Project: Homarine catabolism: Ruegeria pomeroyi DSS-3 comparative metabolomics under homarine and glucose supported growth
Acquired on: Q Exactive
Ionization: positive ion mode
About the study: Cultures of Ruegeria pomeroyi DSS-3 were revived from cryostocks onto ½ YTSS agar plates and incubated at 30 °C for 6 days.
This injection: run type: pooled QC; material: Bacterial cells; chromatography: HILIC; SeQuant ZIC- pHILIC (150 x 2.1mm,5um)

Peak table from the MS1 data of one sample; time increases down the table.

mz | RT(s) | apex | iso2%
152.082 | 63 | 5.9e4 | -
179.093 | 63 | 5.5e4 | -
164.093 | 63 | 4.9e4 | -
69.045 | 63 | 4.2e4 | -
150.103 | 63 | 4.0e4 | -
169.108 | 63 | 3.8e4 | -
144.077 | 63 | 3.6e4 | -
168.113 | 63 | 3.3e4 | -
99.067 | 63 | 2.9e4 | -
148.087 | 63 | 2.4e4 | -
156.113 | 63 | 2.2e4 | -
141.102 | 63 | 1.9e4 | -
224.164 | 63 | 1.6e4 | -
114.055 | 63 | 1.5e4 | -
147.080 | 64 | 1.7e4 | -
133.063 | 65 | 2.4e4 | -
275.117 | 65 | 2.0e4 | -
227.201 | 65 | 1.4e4 | -
136.087 | 67 | 6.3e4 | -
145.097 | 67 | 5.7e4 | -
154.098 | 67 | 4.4e4 | -
152.082 | 67 | 4.2e4 | -
134.097 | 67 | 2.4e4 | -
121.089 | 67 | 1.4e4 | -
127.074 | 68 | 5.0e4 | -
65.027 | 68 | 2.0e4 | -
394.353 | 69 | 2.1e4 | -
148.095 | 70 | 1.4e4 | -
244.264 | 70 | 3.8e4 | -
214.144 | 70 | 1.5e4 | -
226.159 | 71 | 4.4e4 | -
313.143 | 71 | 2.4e4 | -
199.181 | 71 | 2.1e4 | -
199.169 | 71 | 2.0e4 | -
628.195 | 72 | 5.6e4 | -
104.037 | 72 | 4.5e4 | -
396.395 | 72 | 4.4e4 | -
384.358 | 72 | 4.1e4 | -
208.170 | 72 | 2.7e4 | -
179.064 | 72 | 2.3e4 | -
137.082 | 73 | 9.1e4 | -
252.166 | 73 | 5.0e4 | -
615.450 | 73 | 4.6e4 | -
192.175 | 73 | 3.7e4 | -
256.263 | 73 | 3.6e4 | -
256.166 | 73 | 3.4e4 | -
190.050 | 73 | 2.8e4 | -
732.546 | 74 | 9.4e4 | -
536.165 | 74 | 6.9e4 | -
554.176 | 74 | 6.8e4 | -
672.491 | 74 | 5.5e4 | -
426.215 | 74 | 5.4e4 | -
480.158 | 74 | 5.4e4 | -
329.280 | 74 | 4.2e4 | -
133.064 | 74 | 3.2e4 | -
84.058 | 74 | 3.0e4 | -
171.138 | 74 | 2.7e4 | -
612.322 | 75 | 1.2e5 | -
390.223 | 75 | 1.2e5 | -
551.271 | 75 | 7.7e4 | -
105.045 | 75 | 6.4e4 | -
176.139 | 75 | 6.3e4 | -
453.237 | 75 | 4.9e4 | -
226.884 | 75 | 3.8e4 | -
193.095 | 75 | 2.9e4 | -
512.380 | 76 | 6.7e4 | -
300.700 | 76 | 5.8e4 | -
596.291 | 76 | 5.1e4 | -
133.076 | 76 | 4.8e4 | -
506.349 | 76 | 4.6e4 | -
496.347 | 76 | 4.5e4 | -
592.263 | 76 | 4.4e4 | -
191.111 | 76 | 3.3e4 | -
223.064 | 76 | 3.0e4 | -
84.064 | 77 | 1.3e5 | -
614.446 | 77 | 1.2e5 | -
484.347 | 77 | 1.1e5 | -
712.338 | 77 | 9.9e4 | -
540.302 | 77 | 9.4e4 | -
410.275 | 77 | 8.7e4 | -
64.017 | 77 | 8.6e4 | -
698.359 | 77 | 8.1e4 | -
528.373 | 77 | 7.9e4 | -
658.291 | 77 | 6.6e4 | -
508.238 | 77 | 6.4e4 | -
694.327 | 77 | 5.4e4 | -
315.300 | 77 | 4.5e4 | -
656.349 | 77 | 4.2e4 | -
93.045 | 77 | 3.9e4 | -
151.131 | 77 | 3.8e4 | -
67.042 | 77 | 3.5e4 | -
97.065 | 77 | 2.4e4 | -
470.333 | 78 | 1.3e5 | -
482.333 | 78 | 7.0e4 | -
424.326 | 78 | 6.7e4 | -
790.588 | 78 | 6.1e4 | -
468.317 | 78 | 6.1e4 | -
542.389 | 78 | 5.5e4 | -
537.165 | 78 | 5.4e4 | -
389.112 | 78 | 4.9e4 | -
